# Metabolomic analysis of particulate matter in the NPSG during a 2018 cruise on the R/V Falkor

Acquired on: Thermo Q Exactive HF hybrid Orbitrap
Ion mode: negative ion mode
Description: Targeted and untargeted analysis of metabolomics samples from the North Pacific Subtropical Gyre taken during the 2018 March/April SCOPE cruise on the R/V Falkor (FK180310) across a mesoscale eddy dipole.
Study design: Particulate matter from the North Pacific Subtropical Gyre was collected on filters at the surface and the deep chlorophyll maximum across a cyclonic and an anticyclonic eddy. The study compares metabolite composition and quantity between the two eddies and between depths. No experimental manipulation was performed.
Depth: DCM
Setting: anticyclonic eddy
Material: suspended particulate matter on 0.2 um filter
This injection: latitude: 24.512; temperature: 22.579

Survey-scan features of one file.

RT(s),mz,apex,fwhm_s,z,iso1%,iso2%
989,175.062,3.8e5,13,-,-,-
989,93.008,3.5e5,5,-,-,-
989,189.078,2.8e5,15,-,-,-
989,177.077,2.7e5,7,-,-,-
989,99.019,2.4e5,5,-,-,-
989,160.051,1.9e5,12,-,-,-
989,135.055,1.5e5,9,-,-,-
989,140.046,1.3e5,12,-,-,-
989,100.039,1.2e5,11,-,-,-
989,158.007,1.3e5,30,-,-,-
989,147.029,1.1e5,22,-,-,-
990,61.002,5.2e5,6,-,-,-
990,60.974,1.7e5,8,-,-,-
990,94.992,1.2e5,9,-,-,-
991,60.974,1.9e5,20,-,-,-
991,226.054,9.5e4,5,-,-,-
991,173.104,8.2e4,5,-,-,-
992,61.036,2.2e5,116,-,-,-
993,217.108,8.9e4,6,-,-,-
993,87.019,8.4e4,6,-,-,-
993,100.003,7.5e4,8,-,-,-
994,120.056,5.2e5,6,-,-,-
994,118.040,4.8e5,5,-,-,-
994,130.040,4.4e5,23,-,-,-
994,171.067,3.4e5,9,-,-,-
994,117.003,1.4e5,6,-,-,-
994,190.073,1.2e5,9,-,-,-
995,94.913,1.5e5,48,-,-,-
995,155.070,9.4e4,6,-,-,-
996,161.046,1.3e5,13,-,-,-
996,96.056,1.1e5,6,-,-,-
997,227.308,1.6e5,18,-,-,-
997,61.005,1.5e5,11,-,-,-
999,61.009,2.3e5,19,-,-,-
999,95.979,1.3e5,11,-,-,-
999,94.029,9.7e4,5,-,-,-
999,216.089,1.4e5,21,-,-,-
999,219.088,1.2e5,34,-,-,-
999,60.016,1.1e5,7,-,-,-
999,256.947,8.7e4,10,-,-,-
